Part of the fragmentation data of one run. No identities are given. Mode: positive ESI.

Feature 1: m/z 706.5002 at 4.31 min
| m/z | rel. int. |
|---|---|
| 89.059 | 13 |
| 177.113 | 19 |
| 191.127 | 15 |
| 219.118 | 23 |
| 226.888 | 17 |
| 261.146 | 14 |
| 265.157 | 13 |
| 274.128 | 12 |
| 277.177 | 29 |
| 302.175 | 13 |
| 373.926 | 12 |
| 393.932 | 18 |
| 423.263 | 13 |
| 500.224 | 19 |
| 512.353 | 15 |
| 540.330 | 13 |
| 554.351 | 16 |
| 593.368 | 12 |
| 633.280 | 14 |
| 644.818 | 19 |
| 645.008 | 12 |
| 662.124 | 12 |
| 681.825 | 12 |
| 686.455 | 17 |
| 689.483 | 15 |
| 690.481 | 31 |
| 704.408 | 13 |
| 706.490 | 100 |

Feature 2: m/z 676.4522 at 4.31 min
| m/z | rel. int. |
|---|---|
| 101.060 | 35 |
| 133.087 | 48 |
| 135.103 | 22 |
| 193.045 | 16 |
| 194.006 | 15 |
| 194.051 | 15 |
| 219.122 | 20 |
| 228.124 | 21 |
| 229.070 | 22 |
| 233.085 | 16 |
| 233.129 | 18 |
| 237.076 | 14 |
| 269.153 | 31 |
| 271.759 | 13 |
| 329.155 | 14 |
| 343.149 | 18 |
| 358.203 | 13 |
| 365.224 | 19 |
| 379.078 | 16 |
| 383.033 | 16 |
| 407.137 | 19 |
| 507.159 | 18 |
| 550.375 | 13 |
| 597.747 | 20 |
| 622.301 | 16 |
| 656.725 | 14 |
| 660.038 | 14 |
| 676.452 | 100 |

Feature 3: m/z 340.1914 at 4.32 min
| m/z | rel. int. |
|---|---|
| 170.983 | 12 |
| 211.002 | 38 |
| 229.159 | 23 |
| 241.194 | 31 |
| 247.162 | 23 |
| 257.188 | 30 |
| 275.198 | 39 |
| 278.172 | 36 |
| 280.167 | 12 |
| 291.110 | 25 |
| 298.855 | 21 |
| 299.166 | 100 |
| 300.177 | 26 |
| 301.001 | 23 |
| 309.148 | 22 |
| 320.275 | 34 |
| 321.199 | 27 |
| 321.288 | 22 |
| 322.207 | 21 |
| 338.170 | 57 |
| 338.231 | 21 |

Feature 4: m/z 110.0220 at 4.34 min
| m/z | rel. int. |
|---|---|
| 90.009 | 35 |
| 90.950 | 67 |
| 110.020 | 100 |

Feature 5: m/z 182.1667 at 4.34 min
| m/z | rel. int. |
|---|---|
| 91.056 | 5 |
| 97.968 | 40 |
| 112.945 | 16 |
| 113.966 | 28 |
| 138.996 | 14 |
| 139.038 | 26 |
| 140.960 | 43 |
| 141.958 | 100 |
| 147.965 | 13 |
| 159.968 | 36 |
| 165.121 | 15 |

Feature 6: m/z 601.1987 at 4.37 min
| m/z | rel. int. |
|---|---|
| 89.055 | 22 |
| 102.071 | 27 |
| 117.090 | 24 |
| 133.084 | 100 |
| 155.098 | 24 |
| 165.082 | 22 |
| 168.104 | 29 |
| 175.097 | 27 |
| 175.109 | 23 |
| 177.110 | 50 |
| 221.138 | 42 |
| 226.090 | 26 |
| 232.127 | 22 |
| 242.934 | 24 |
| 243.123 | 20 |
| 284.134 | 23 |
| 292.058 | 28 |
| 309.195 | 21 |
| 310.362 | 27 |
| 352.156 | 25 |
| 358.950 | 31 |
| 437.219 | 23 |
| 479.250 | 23 |
| 530.318 | 23 |
| 535.652 | 34 |
| 551.122 | 21 |
| 556.274 | 23 |
| 564.098 | 24 |

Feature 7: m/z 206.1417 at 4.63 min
| m/z | rel. int. |
|---|---|
| 76.078 | 14 |
| 103.074 | 8 |
| 188.130 | 12 |
| 206.140 | 100 |

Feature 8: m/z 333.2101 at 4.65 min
| m/z | rel. int. |
|---|---|
| 89.078 | 32 |
| 163.103 | 22 |
| 173.149 | 29 |
| 174.134 | 25 |
| 189.158 | 27 |
| 191.143 | 25 |
| 199.154 | 32 |
| 201.124 | 28 |
| 201.171 | 23 |
| 216.154 | 39 |
| 226.132 | 46 |
| 228.768 | 28 |
| 241.168 | 23 |
| 241.198 | 40 |
| 243.212 | 38 |
| 245.154 | 21 |
| 256.179 | 21 |
| 259.205 | 47 |
| 260.204 | 31 |
| 271.205 | 61 |
| 272.059 | 25 |
| 274.148 | 24 |
| 287.198 | 100 |
| 289.185 | 34 |
| 289.222 | 41 |
| 305.210 | 52 |
| 317.210 | 24 |
| 322.171 | 34 |

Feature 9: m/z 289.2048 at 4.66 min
| m/z | rel. int. |
|---|---|
| 93.077 | 6 |
| 137.083 | 10 |
| 163.149 | 11 |
| 175.112 | 6 |
| 183.114 | 5 |
| 215.180 | 7 |
| 244.079 | 6 |
| 244.177 | 6 |
| 244.217 | 6 |
| 245.171 | 6 |
| 255.213 | 6 |
| 266.063 | 6 |
| 271.189 | 100 |
| 271.237 | 6 |
| 272.191 | 12 |
| 287.194 | 6 |
| 287.253 | 6 |

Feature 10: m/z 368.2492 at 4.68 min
| m/z | rel. int. |
|---|---|
| 121.113 | 34 |
| 149.084 | 32 |
| 167.109 | 54 |
| 195.121 | 26 |
| 209.110 | 29 |
| 211.106 | 34 |
| 215.102 | 32 |
| 231.140 | 39 |
| 243.221 | 28 |
| 247.207 | 26 |
| 253.194 | 22 |
| 270.191 | 25 |
| 289.202 | 33 |
| 289.223 | 28 |
| 293.087 | 32 |
| 303.199 | 38 |
| 304.194 | 26 |
| 305.222 | 53 |
| 315.156 | 21 |
| 315.199 | 39 |
| 331.225 | 40 |
| 332.198 | 29 |
| 333.205 | 94 |
| 334.205 | 28 |
| 349.193 | 34 |
| 350.201 | 22 |
| 351.224 | 100 |
| 352.233 | 81 |

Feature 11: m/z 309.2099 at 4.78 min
| m/z | rel. int. |
|---|---|
| 80.946 | 94 |
| 87.040 | 75 |
| 96.088 | 69 |
| 118.089 | 70 |
| 155.005 | 100 |
| 161.114 | 26 |
| 177.131 | 54 |
| 186.987 | 60 |
| 202.844 | 82 |
| 213.160 | 81 |
| 215.141 | 62 |
| 245.187 | 58 |
| 262.188 | 15 |
| 286.870 | 49 |
| 289.203 | 37 |
| 290.183 | 40 |
| 291.193 | 59 |
| 305.151 | 17 |
| 307.181 | 59 |

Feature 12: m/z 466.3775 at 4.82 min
| m/z | rel. int. |
|---|---|
| 117.057 | 2 |
| 174.113 | 1 |
| 175.053 | 1 |
| 176.126 | 2 |
| 176.140 | 2 |
| 192.118 | 2 |
| 192.975 | 1 |
| 193.130 | 1 |
| 254.222 | 1 |
| 286.276 | 3 |
| 298.196 | 2 |
| 330.302 | 17 |
| 330.365 | 2 |
| 331.306 | 4 |
| 339.155 | 1 |
| 339.180 | 2 |
| 358.166 | 1 |
| 359.290 | 2 |
| 374.341 | 1 |
| 402.327 | 1 |
| 405.304 | 2 |
| 429.163 | 1 |
| 431.114 | 2 |
| 448.368 | 2 |
| 464.140 | 1 |
| 464.339 | 1 |
| 464.381 | 3 |
| 466.375 | 100 |

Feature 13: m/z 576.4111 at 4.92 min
| m/z | rel. int. |
|---|---|
| 87.048 | 8 |
| 107.071 | 14 |
| 110.034 | 14 |
| 190.120 | 11 |
| 191.125 | 10 |
| 193.049 | 25 |
| 196.085 | 9 |
| 201.013 | 9 |
| 221.144 | 9 |
| 225.976 | 10 |
| 227.121 | 10 |
| 243.109 | 8 |
| 244.115 | 13 |
| 287.144 | 16 |
| 316.191 | 8 |
| 337.837 | 9 |
| 346.201 | 11 |
| 389.192 | 8 |
| 400.304 | 25 |
| 408.216 | 100 |
| 409.222 | 10 |
| 419.965 | 9 |
| 461.175 | 8 |
| 501.224 | 8 |
| 553.022 | 8 |
| 556.873 | 8 |
| 574.413 | 10 |
| 576.408 | 57 |

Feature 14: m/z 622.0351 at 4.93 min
| m/z | rel. int. |
|---|---|
| 133.087 | 4 |
| 177.115 | 3 |
| 193.056 | 4 |
| 205.141 | 4 |
| 227.926 | 5 |
| 243.118 | 4 |
| 244.121 | 4 |
| 272.148 | 4 |
| 287.146 | 6 |
| 311.945 | 3 |
| 331.958 | 3 |
| 385.084 | 3 |
| 393.981 | 4 |
| 395.971 | 3 |
| 400.304 | 7 |
| 443.334 | 4 |
| 444.333 | 11 |
| 452.247 | 27 |
| 452.306 | 4 |
| 453.248 | 6 |
| 455.992 | 3 |
| 475.996 | 3 |
| 477.984 | 6 |
| 540.005 | 7 |
| 541.006 | 4 |
| 558.002 | 3 |
| 620.430 | 44 |
| 622.030 | 100 |

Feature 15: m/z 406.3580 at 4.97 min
| m/z | rel. int. |
|---|---|
| 179.098 | 1 |
| 183.179 | 1 |
| 212.236 | 41 |
| 213.239 | 6 |
| 241.217 | 1 |
| 254.199 | 1 |
| 254.249 | 1 |
| 254.274 | 1 |
| 257.273 | 1 |
| 269.101 | 1 |
| 300.291 | 1 |
| 348.922 | 1 |
| 382.131 | 1 |
| 386.162 | 1 |
| 406.354 | 100 |

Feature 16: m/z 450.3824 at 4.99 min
| m/z | rel. int. |
|---|---|
| 91.053 | 1 |
| 104.083 | 1 |
| 109.103 | 1 |
| 147.102 | 1 |
| 164.980 | 1 |
| 171.136 | 1 |
| 201.151 | 1 |
| 212.202 | 1 |
| 212.238 | 28 |
| 213.241 | 4 |
| 215.180 | 1 |
| 219.116 | 1 |
| 228.131 | 1 |
| 247.163 | 1 |
| 256.262 | 1 |
| 265.031 | 1 |
| 267.221 | 1 |
| 275.087 | 1 |
| 359.167 | 1 |
| 369.188 | 1 |
| 381.133 | 1 |
| 389.318 | 2 |
| 407.329 | 3 |
| 435.325 | 1 |
| 440.275 | 1 |
| 443.286 | 1 |
| 448.364 | 1 |
| 450.379 | 100 |

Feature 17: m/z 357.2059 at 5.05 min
| m/z | rel. int. |
|---|---|
| 137.129 | 4 |
| 193.054 | 7 |
| 194.052 | 5 |
| 210.063 | 4 |
| 260.208 | 4 |
| 264.013 | 8 |
| 279.031 | 1 |
| 279.934 | 6 |
| 283.173 | 6 |
| 286.022 | 8 |
| 286.138 | 4 |
| 292.240 | 5 |
| 317.206 | 7 |
| 321.209 | 6 |
| 326.030 | 6 |
| 326.056 | 6 |
| 327.008 | 2 |
| 327.055 | 7 |
| 338.226 | 3 |
| 339.198 | 5 |
| 341.073 | 4 |
| 341.257 | 5 |
| 354.009 | 3 |
| 355.186 | 10 |
| 355.224 | 4 |
| 355.252 | 5 |
| 355.324 | 6 |
| 357.208 | 100 |

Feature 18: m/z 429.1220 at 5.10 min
| m/z | rel. int. |
|---|---|
| 149.020 | 7 |
| 156.141 | 8 |
| 158.121 | 10 |
| 158.997 | 8 |
| 191.128 | 7 |
| 193.050 | 59 |
| 194.053 | 8 |
| 194.123 | 9 |
| 227.111 | 6 |
| 227.204 | 7 |
| 237.077 | 20 |
| 252.045 | 9 |
| 255.088 | 7 |
| 271.024 | 8 |
| 281.097 | 11 |
| 297.036 | 13 |
| 341.058 | 23 |
| 342.074 | 8 |
| 359.079 | 21 |
| 371.252 | 6 |
| 372.176 | 8 |
| 383.117 | 9 |
| 385.094 | 60 |
| 386.097 | 20 |
| 387.095 | 22 |
| 389.197 | 7 |
| 412.306 | 7 |
| 429.116 | 100 |

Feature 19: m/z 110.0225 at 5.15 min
| m/z | rel. int. |
|---|---|
| 82.998 | 74 |
| 90.007 | 55 |
| 99.019 | 100 |

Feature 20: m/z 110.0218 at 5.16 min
| m/z | rel. int. |
|---|---|
| 86.995 | 15 |
| 88.021 | 11 |
| 97.012 | 14 |
| 99.016 | 21 |
| 110.022 | 100 |

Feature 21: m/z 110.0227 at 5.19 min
| m/z | rel. int. |
|---|---|
| 90.008 | 68 |
| 98.016 | 83 |
| 110.023 | 100 |

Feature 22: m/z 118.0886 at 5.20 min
| m/z | rel. int. |
|---|---|
| 118.086 | 100 |

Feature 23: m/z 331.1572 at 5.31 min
| m/z | rel. int. |
|---|---|
| 97.100 | 5 |
| 147.118 | 4 |
| 148.989 | 100 |
| 149.055 | 4 |
| 152.110 | 4 |
| 155.065 | 6 |
| 159.081 | 4 |
| 163.113 | 4 |
| 166.997 | 8 |
| 169.134 | 4 |
| 177.133 | 4 |
| 190.014 | 14 |
| 213.118 | 4 |
| 221.132 | 4 |
| 225.123 | 6 |
| 233.119 | 5 |
| 241.196 | 4 |
| 251.068 | 4 |
| 259.146 | 4 |
| 261.154 | 4 |
| 267.172 | 4 |
| 269.177 | 4 |
| 277.237 | 7 |
| 285.175 | 4 |
| 287.202 | 12 |
| 313.179 | 4 |
| 315.190 | 13 |
| 331.153 | 22 |

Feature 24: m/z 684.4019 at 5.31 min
| m/z | rel. int. |
|---|---|
| 161.119 | 6 |
| 183.177 | 6 |
| 193.052 | 9 |
| 212.234 | 9 |
| 221.137 | 6 |
| 302.169 | 6 |
| 307.219 | 8 |
| 333.269 | 6 |
| 335.191 | 6 |
| 335.219 | 8 |
| 343.209 | 9 |
| 347.133 | 6 |
| 350.155 | 6 |
| 351.114 | 7 |
| 353.138 | 23 |
| 354.138 | 12 |
| 359.212 | 6 |
| 375.217 | 28 |
| 389.277 | 7 |
| 535.298 | 7 |
| 586.192 | 7 |
| 604.438 | 100 |
| 605.441 | 29 |
| 606.434 | 10 |
| 606.454 | 10 |
| 671.243 | 8 |
| 681.415 | 9 |
| 682.492 | 7 |

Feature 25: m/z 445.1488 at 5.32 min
| m/z | rel. int. |
|---|---|
| 101.099 | 21 |
| 102.066 | 15 |
| 147.102 | 16 |
| 173.007 | 31 |
| 183.008 | 18 |
| 198.935 | 17 |
| 249.067 | 16 |
| 253.099 | 40 |
| 254.115 | 17 |
| 255.103 | 43 |
| 280.066 | 14 |
| 283.061 | 13 |
| 363.094 | 100 |
| 365.099 | 38 |
| 367.155 | 13 |
| 379.108 | 19 |
| 381.104 | 97 |
| 382.097 | 22 |
| 383.103 | 18 |
| 399.102 | 21 |
| 399.126 | 16 |
| 404.114 | 84 |
| 405.076 | 21 |
| 405.121 | 15 |
| 422.127 | 49 |
| 429.285 | 15 |
| 442.314 | 35 |
| 443.331 | 38 |

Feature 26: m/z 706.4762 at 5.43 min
| m/z | rel. int. |
|---|---|
| 113.061 | 5 |
| 145.129 | 3 |
| 147.068 | 7 |
| 198.901 | 4 |
| 199.128 | 4 |
| 202.111 | 3 |
| 219.062 | 4 |
| 226.216 | 4 |
| 238.073 | 4 |
| 253.196 | 4 |
| 311.198 | 4 |
| 320.241 | 3 |
| 323.121 | 4 |
| 323.264 | 3 |
| 334.162 | 4 |
| 346.150 | 5 |
| 381.297 | 4 |
| 413.743 | 3 |
| 440.468 | 5 |
| 449.204 | 5 |
| 461.178 | 4 |
| 503.304 | 5 |
| 513.232 | 4 |
| 606.225 | 4 |
| 619.659 | 5 |
| 686.782 | 4 |
| 704.516 | 7 |
| 706.470 | 100 |

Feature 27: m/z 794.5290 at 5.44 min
| m/z | rel. int. |
|---|---|
| 87.045 | 8 |
| 159.136 | 11 |
| 173.030 | 10 |
| 193.107 | 9 |
| 207.060 | 14 |
| 263.983 | 11 |
| 308.862 | 7 |
| 313.131 | 10 |
| 324.229 | 10 |
| 357.258 | 7 |
| 411.116 | 7 |
| 427.273 | 7 |
| 448.350 | 9 |
| 468.874 | 8 |
| 497.325 | 8 |
| 497.811 | 14 |
| 535.399 | 9 |
| 548.291 | 8 |
| 551.277 | 7 |
| 703.057 | 8 |
| 712.331 | 7 |
| 772.483 | 8 |
| 775.556 | 12 |
| 790.487 | 19 |
| 791.465 | 9 |
| 791.573 | 10 |
| 792.526 | 8 |
| 794.524 | 100 |

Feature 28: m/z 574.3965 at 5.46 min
| m/z | rel. int. |
|---|---|
| 103.075 | 78 |
| 119.084 | 41 |
| 130.088 | 63 |
| 133.085 | 49 |
| 189.128 | 54 |
| 227.224 | 78 |
| 235.117 | 45 |
| 239.076 | 34 |
| 279.169 | 34 |
| 285.138 | 34 |
| 289.165 | 100 |
| 299.193 | 50 |
| 307.131 | 66 |
| 311.135 | 43 |
| 315.168 | 74 |
| 328.208 | 49 |
| 333.204 | 45 |
| 369.149 | 38 |
| 372.237 | 62 |
| 417.250 | 36 |
| 463.267 | 45 |
| 465.265 | 69 |
| 469.126 | 40 |
| 555.439 | 53 |
| 570.346 | 51 |
| 571.325 | 45 |
| 572.355 | 84 |
| 572.866 | 54 |

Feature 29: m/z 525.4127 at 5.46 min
| m/z | rel. int. |
|---|---|
| 153.099 | 27 |
| 187.038 | 28 |
| 189.144 | 29 |
| 191.124 | 33 |
| 207.033 | 26 |
| 223.174 | 25 |
| 223.853 | 24 |
| 226.217 | 72 |
| 239.163 | 31 |
| 267.167 | 35 |
| 277.127 | 32 |
| 281.102 | 25 |
| 291.111 | 24 |
| 305.210 | 29 |
| 321.231 | 24 |
| 325.274 | 38 |
| 327.195 | 59 |
| 341.213 | 28 |
| 375.195 | 24 |
| 381.210 | 23 |
| 407.205 | 34 |
| 427.257 | 23 |
| 478.122 | 29 |
| 508.380 | 100 |
| 509.393 | 67 |
| 521.321 | 26 |
| 523.311 | 31 |
| 523.372 | 49 |

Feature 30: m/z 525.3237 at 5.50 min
| m/z | rel. int. |
|---|---|
| 85.101 | 59 |
| 104.075 | 52 |
| 151.103 | 61 |
| 159.115 | 59 |
| 169.086 | 59 |
| 210.072 | 100 |
| 213.112 | 52 |
| 226.125 | 73 |
| 227.199 | 56 |
| 239.180 | 48 |
| 242.146 | 56 |
| 243.124 | 76 |
| 312.271 | 77 |
| 321.892 | 52 |
| 323.188 | 51 |
| 335.276 | 46 |
| 383.751 | 58 |
| 412.321 | 75 |
| 431.000 | 82 |
| 457.329 | 94 |
| 469.018 | 58 |
| 489.080 | 60 |
| 491.084 | 52 |
| 495.246 | 52 |
| 508.316 | 61 |
| 522.600 | 68 |
| 523.320 | 56 |
| 523.415 | 69 |

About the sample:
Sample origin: Homo sapiens
Instrument: maXis
Preparation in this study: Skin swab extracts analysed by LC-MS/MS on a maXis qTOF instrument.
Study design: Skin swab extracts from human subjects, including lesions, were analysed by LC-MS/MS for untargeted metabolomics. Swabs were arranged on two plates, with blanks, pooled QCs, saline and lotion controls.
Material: skin swab extract
Data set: skin swabs
